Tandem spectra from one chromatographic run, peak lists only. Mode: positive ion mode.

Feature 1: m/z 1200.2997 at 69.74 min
354.0911=233,576.7880=266,580.8846=465,581.9897=511,588.6381=301,590.5865=233,596.5289=287,598.8232=443,600.7910=261,603.7150=213,613.8271=328,614.5712=233,620.9598=532,621.9569=1000,622.6600=216,640.6686=215,945.2163=365,1060.9861=243,1069.6323=288,1098.7511=326,1114.1646=306,1141.5448=478,1144.2653=223,1156.6906=211,1165.4666=254,1173.2522=252,1183.5365=623,1184.3816=448

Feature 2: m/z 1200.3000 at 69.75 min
552.7259=81,579.6891=109,580.9004=230,596.7700=437,597.8445=218,613.6456=154,617.2167=81,620.9205=1000,624.7754=102,625.7882=77,638.7965=120,639.6069=113,641.8203=190,778.1252=77,852.1167=61,890.3091=71,964.3063=55,1013.2340=81,1024.2416=96,1024.9313=64,1139.0366=74,1140.4552=105,1141.1674=60,1160.5441=60,1172.7301=93,1177.9608=69,1182.5103=133,1183.2133=99

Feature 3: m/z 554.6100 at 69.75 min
296.3315=342,297.3349=444,298.3381=43,300.3262=42,301.3296=46,535.6009=243,536.6045=61,554.6147=1000

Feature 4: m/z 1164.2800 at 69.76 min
580.6400=183,581.6417=703,582.6448=1000,583.6480=673,584.6528=165

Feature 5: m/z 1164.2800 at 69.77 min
580.8580=168,581.8630=669,582.8364=1000,583.8279=680,584.8431=167

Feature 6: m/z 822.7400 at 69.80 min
521.6793=308,522.6921=1000,523.6702=954,548.7030=98,549.7235=367,550.7130=773,551.7123=896,575.7499=163,576.7351=645,577.7050=792,578.3969=57,604.8441=118,605.7708=144,805.3085=71,806.0267=558

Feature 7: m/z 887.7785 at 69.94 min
106.9083=36,128.1422=44,135.1661=42,183.9789=39,184.0734=187,219.1794=44,273.2764=51,275.1991=45,354.1289=46,386.9099=49,481.9254=45,633.5424=57,708.9343=48,887.7676=1000

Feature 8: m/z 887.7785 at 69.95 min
551.8561=140,563.7820=187,577.8096=225,587.8089=171,588.8575=145,589.8201=237,590.8802=238,601.8816=146,602.8074=203,605.8204=274,614.7076=121,615.8685=185,631.9469=230,633.0331=182,633.8669=335,635.6685=119,646.0120=119,701.6888=212,764.1221=134,813.0682=121,828.0941=428,829.1125=266,831.9484=127,852.9152=174,856.2205=203,869.2539=810,870.2227=1000,871.1593=817

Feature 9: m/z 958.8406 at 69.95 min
520.6917=104,625.7682=253,635.7859=120,636.9448=94,637.8798=492,641.7893=140,659.6652=238,661.9301=88,665.7921=168,676.9643=88,677.9069=85,689.8250=206,699.7023=162,701.8167=93,706.8058=90,784.7300=119,812.8822=95,826.0547=104,827.2473=95,843.0924=84,899.1904=85,900.1910=133,912.9407=90,922.4403=86,924.0609=913,940.2131=246,941.2214=1000,942.1016=993

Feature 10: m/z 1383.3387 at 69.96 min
464.4776=405,477.1810=264,694.7233=349,742.1965=259,743.6052=250,744.8893=327,757.7922=269,767.5824=279,803.9496=278,805.2115=422,809.9537=400,848.7018=275,852.9694=338,875.8927=424,895.9624=436,1050.3734=328,1128.3923=310,1143.3783=404,1156.6714=326,1238.4009=269,1272.7280=248,1348.7543=338,1349.3843=426,1352.6171=407,1354.7200=391,1357.3909=740,1366.7887=1000,1367.6641=470

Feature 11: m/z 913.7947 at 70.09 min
115.9083=21,184.0733=178,222.1456=28,295.2086=25,363.3990=24,376.7815=24,442.1048=24,563.6525=26,631.5212=52,633.5479=33,657.5533=28,659.5647=38,731.1470=26,863.6503=24,913.7822=1000

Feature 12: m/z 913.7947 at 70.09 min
565.6096=101,566.7474=190,579.7332=77,580.8319=78,601.7883=56,602.7949=88,604.7200=59,631.8156=279,633.8301=264,657.8652=162,659.8153=141,685.6864=66,726.8362=64,771.8412=77,838.1641=66,839.0958=65,841.4690=73,850.9022=73,853.3159=85,854.1371=182,856.0887=141,858.0010=55,866.8353=84,870.0172=86,878.1179=144,895.2726=319,896.1862=1000,897.1582=216

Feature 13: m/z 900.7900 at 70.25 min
599.7262=67,600.7255=207,601.7444=308,602.7502=330,603.7308=312,866.1115=60,883.0381=287,884.0562=1000

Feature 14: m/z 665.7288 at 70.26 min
171.1171=49,300.3268=28,338.3783=58,352.3934=529,353.3966=194,356.3886=186,357.3917=88,646.7218=160,647.7264=107,665.7361=1000

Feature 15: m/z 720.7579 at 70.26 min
95.0858=48,109.1014=50,184.0733=1000

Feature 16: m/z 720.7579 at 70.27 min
184.1490=47,437.5031=45,451.5044=49,521.5175=48,579.7914=99,685.8717=304,702.1489=116,703.1281=451,703.9646=1000

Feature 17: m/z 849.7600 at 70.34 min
523.6250=57,524.6439=100,525.6633=68,526.7200=42,537.8021=74,547.6949=80,548.6717=212,549.6691=486,550.6727=618,551.6727=685,552.6520=440,574.7203=159,575.7159=442,576.6708=700,577.7362=1000,578.7105=994,579.7128=562,580.6984=499,602.7191=53,603.6998=202,604.7184=240,605.7410=248,606.7372=267,814.9625=196,832.2054=98,833.0070=938

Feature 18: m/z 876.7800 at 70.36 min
550.7684=45,551.7285=57,552.6407=51,563.7688=47,569.7552=53,571.7743=41,574.7121=44,575.7198=144,576.6867=221,577.6882=349,578.7251=323,579.7380=204,595.7314=195,597.6362=308,601.8132=54,602.7886=157,603.7329=252,604.8083=249,605.7526=222,606.8705=67,607.8297=44,621.7572=95,623.7139=167,649.7887=62,842.0553=163,859.0103=144,860.0321=1000

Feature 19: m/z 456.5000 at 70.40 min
132.9764=67,142.1689=56,169.9480=55,174.0547=65,196.8239=61,276.0542=55,282.2247=68,300.3258=198,301.3295=1000,302.3325=878,306.7049=80,334.0164=66,366.2136=67,366.2409=75

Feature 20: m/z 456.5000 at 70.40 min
303.1024=1000,303.8471=103,312.3532=80,329.6758=178,330.6553=118,368.6879=45,398.7732=53,439.5201=45

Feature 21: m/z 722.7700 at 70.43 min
173.1765=46,201.2022=108,647.8772=67,669.8970=99,687.9113=396,703.9667=52,705.1427=319,705.9475=1000

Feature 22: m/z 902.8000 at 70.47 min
563.7509=93,564.8306=91,575.7967=46,576.7867=51,577.7117=105,578.8507=81,579.8004=52,595.6786=89,597.7113=286,600.8129=42,601.7335=160,602.7510=193,603.7518=280,604.7307=198,605.7192=185,621.6990=542,623.7395=631,625.6884=79,629.7584=68,630.7928=94,631.9229=76,646.7942=51,647.8691=50,649.7454=277,868.1296=104,884.3218=46,885.1613=211,886.0833=1000

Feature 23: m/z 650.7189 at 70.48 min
368.4457=78,632.2052=48,633.0666=335,633.8787=1000

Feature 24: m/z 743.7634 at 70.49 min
309.3486=62,323.3978=48,491.6959=58,519.7261=55,533.7516=46,547.7548=47,575.8855=50,603.8088=41,617.8853=53,673.9098=67,686.0254=57,687.9629=60,698.0275=42,708.1447=98,725.9644=1000,726.9725=44

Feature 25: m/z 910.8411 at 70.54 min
537.7214=53,573.7041=62,575.7904=106,577.7457=315,587.7159=220,589.7418=581,591.7548=124,601.7269=296,603.7598=49,611.7513=457,613.8154=117,615.7253=80,625.7258=116,627.7523=79,637.7708=426,639.7367=49,641.7798=212,651.7563=186,853.1073=45,876.0681=1000,892.0692=93,893.3726=216,894.0706=921

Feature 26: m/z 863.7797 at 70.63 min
95.0857=870,97.1011=386,155.1248=427,212.1165=463,289.2517=1000,462.3148=357,514.4571=523,525.4621=798,563.4952=594,565.5060=728,566.5275=448,577.1995=465,578.5174=455,587.0610=349,592.5325=501,618.0773=413,856.7532=360

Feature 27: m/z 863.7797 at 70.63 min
339.4072=214,507.7102=264,525.7164=486,549.7551=262,551.7822=201,553.7146=192,562.8849=163,563.8195=561,564.7107=710,565.7829=329,566.7699=384,571.7952=156,575.8519=207,577.7161=590,578.7777=386,589.7505=315,590.7010=308,591.8723=571,592.8253=497,604.0475=193,604.8640=335,606.9821=152,618.8364=190,808.0205=238,829.0443=203,845.2209=176,846.1711=504,847.1194=1000

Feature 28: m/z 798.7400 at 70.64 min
523.6676=267,524.6561=919,525.6393=1000,526.3942=50,551.6934=143,552.7136=507,553.6832=670

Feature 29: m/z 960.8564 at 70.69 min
926.1217=432,942.2462=105,943.3071=354,944.1232=1000

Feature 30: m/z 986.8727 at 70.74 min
535.7783=71,575.6069=217,587.8289=93,591.8113=160,599.8456=78,662.3528=70,663.8540=149,688.0269=86,729.8860=74,775.7615=109,777.9661=84,799.0945=65,861.8685=91,869.0802=150,875.0177=97,887.1565=171,925.9010=94,927.2219=156,928.1700=90,942.4773=151,950.5245=107,951.4204=160,952.2635=197,955.3130=74,962.7130=70,968.3232=398,969.2802=1000,970.2170=867

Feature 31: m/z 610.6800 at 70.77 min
592.0035=1000,592.9170=88

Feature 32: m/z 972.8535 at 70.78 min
549.6464=79,575.8528=99,603.8748=154,604.9461=116,608.7181=61,623.5721=73,628.7879=96,648.8989=75,667.0300=69,702.2373=72,785.0383=85,854.9645=89,896.2358=80,897.2815=168,899.1765=62,913.0736=73,914.1943=103,915.3278=118,927.0758=83,929.4661=107,930.9535=93,937.2485=218,938.2700=628,943.4015=81,952.1615=91,954.3296=726,955.2817=1000,956.2399=826

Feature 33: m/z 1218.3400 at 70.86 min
608.6697=502,609.6737=1000,610.6773=512

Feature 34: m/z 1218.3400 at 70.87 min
608.9601=553,609.9144=1000,610.8707=477

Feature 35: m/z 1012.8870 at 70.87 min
412.3497=58,537.7068=102,559.7358=54,578.9221=57,595.8126=56,603.2578=57,605.8387=98,654.6967=68,673.0291=76,679.8782=53,752.2407=55,761.6519=133,784.1647=134,792.1553=58,841.1541=151,858.0364=174,913.0784=60,924.3267=69,936.1460=124,953.2863=120,967.2078=111,977.3022=202,981.4126=86,985.0776=50,994.6804=209,995.4590=1000,996.2242=101,1003.9943=146

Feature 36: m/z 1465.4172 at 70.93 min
549.5679=492,589.9066=697,604.0466=790,634.2176=408,685.8195=602,763.8829=733,838.3862=713,853.6587=664,857.2288=766,862.9858=654,863.8925=667,882.1744=509,883.9128=580,892.0731=470,963.7943=399,981.3538=516,982.0630=550,1056.3252=596,1073.0571=481,1131.1376=414,1248.1613=753,1264.4998=517,1299.1681=569,1300.3502=539,1403.9156=469,1425.4174=979,1442.5217=613,1448.7361=1000

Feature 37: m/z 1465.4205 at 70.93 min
350.7792=336,453.6826=398,622.6112=400,637.5984=306,679.7390=1000,739.0856=709,741.6403=612,826.7406=262,858.3816=708,867.3009=320,873.6111=590,889.1921=441,1078.4031=324,1111.9452=280,1131.3265=259,1169.6221=261,1212.9194=512,1219.6190=464,1252.5997=283,1270.5680=316,1277.7422=425,1346.0927=969,1348.6743=269,1353.5643=321,1377.6277=261,1402.6268=391,1446.7400=395,1447.9885=429

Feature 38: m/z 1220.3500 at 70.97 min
608.6701=149,609.6735=672,610.6771=1000,611.6803=640,612.6823=154

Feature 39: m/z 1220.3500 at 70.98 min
608.9026=175,609.9434=668,610.9156=1000,611.9080=643,612.8862=176

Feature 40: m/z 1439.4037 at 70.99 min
313.8954=233,415.2082=502,541.3816=223,667.2889=195,760.4753=193,763.9615=376,789.0610=194,825.2578=180,833.1433=1000,838.2618=216,846.4491=203,847.1406=269,866.0509=218,960.8636=220,987.7378=200,1006.5560=325,1013.4788=227,1094.4215=556,1158.9645=243,1218.2368=203,1234.2579=232,1259.4238=214,1294.4344=226,1331.5648=173,1350.5109=450,1380.7631=380,1396.6775=235,1422.7054=841

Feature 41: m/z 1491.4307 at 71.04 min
320.8156=595,599.9385=448,677.0637=407,687.0427=353,702.8555=341,760.7806=821,799.6201=375,837.9573=394,881.0444=514,897.9926=947,1138.2194=449,1151.7682=715,1235.2776=693,1247.5355=365,1270.5312=680,1289.5863=418,1346.4399=487,1363.5566=625,1373.0016=340,1381.9297=353,1405.6698=962,1450.7159=1000,1452.3491=373,1453.7637=360,1456.6251=717,1473.1918=401,1479.1766=683,1484.0986=579

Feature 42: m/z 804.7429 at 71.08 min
502.6919=45,520.8679=166,521.7719=162,523.3390=49,533.7960=75,535.7346=145,536.7576=61,538.7995=98,547.6750=410,592.9485=96,610.1166=62,610.9795=285,619.6392=60,663.0131=96,667.0674=40,670.1980=46,701.0331=50,705.2087=43,744.9678=80,747.1470=96,748.9812=151,770.1040=78,771.1418=56,773.1472=42,787.1305=1000,787.9314=453,788.9877=66

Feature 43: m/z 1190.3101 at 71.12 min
580.6379=497,581.6415=1000,582.6452=467,608.6685=421,609.6727=996,610.6772=437

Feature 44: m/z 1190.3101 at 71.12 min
580.8405=472,581.8453=945,582.8655=453,608.8850=479,609.8920=1000,610.8806=554

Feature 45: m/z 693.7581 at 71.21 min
608.8298=221,634.0274=100,647.2521=73,658.9959=42,675.1184=94,675.9064=394,676.9868=1000

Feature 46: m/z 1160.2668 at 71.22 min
296.3311=261,352.3930=83,534.5975=56,552.6074=945,590.6586=65,608.6697=1000

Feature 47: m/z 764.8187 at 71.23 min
507.6977=48,508.7722=100,535.7335=106,536.7217=246,564.7504=82,608.8798=82,689.9912=71,712.0793=135,729.4226=51,730.0398=330,746.9247=287,747.9927=1000

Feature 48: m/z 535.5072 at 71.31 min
127.1526=214,517.6857=1000

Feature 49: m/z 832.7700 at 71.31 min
184.0729=1000,239.2367=199,267.2679=877,276.1815=161,295.2990=274,323.3304=277,332.9397=183,449.0676=168,510.8397=179,630.5182=172,749.4935=189,771.3613=180,814.8600=180

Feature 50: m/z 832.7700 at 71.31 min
281.2214=64,355.2885=180,510.8032=99,520.8142=70,533.7497=67,535.7642=60,547.6912=77,548.8900=101,549.8097=58,561.7952=547,563.8804=69,566.8645=184,574.6962=200,575.8329=225,579.6971=62,580.6529=99,587.7427=120,589.7993=89,604.9043=77,692.0122=72,773.0807=126,774.8596=66,785.3723=58,797.1622=102,801.1427=57,814.4855=219,815.2413=1000,816.1644=708

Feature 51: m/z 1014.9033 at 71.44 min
340.3280=305,562.9137=323,575.0175=307,617.8920=302,634.8151=175,665.6082=223,693.9474=242,715.8956=243,733.1757=172,744.2764=263,800.2924=191,830.4486=319,849.2214=266,908.6096=374,927.5526=217,940.4492=570,951.3628=217,955.4219=861,956.2837=167,957.1702=874,968.3113=304,969.4081=280,971.5166=206,979.3088=170,980.3982=394,983.2500=276,997.4186=1000,998.6290=704

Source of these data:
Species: Homo sapiens
Instrument: LTQ Orbitrap Velos
Sample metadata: material: primary human airway epithelial cells; method: lipidomics LC-MS/MS positive mode, HSS T3 column, LTQ Orbitrap Velos; treatment: icMERS-CoV infection; time: 36 h
Study: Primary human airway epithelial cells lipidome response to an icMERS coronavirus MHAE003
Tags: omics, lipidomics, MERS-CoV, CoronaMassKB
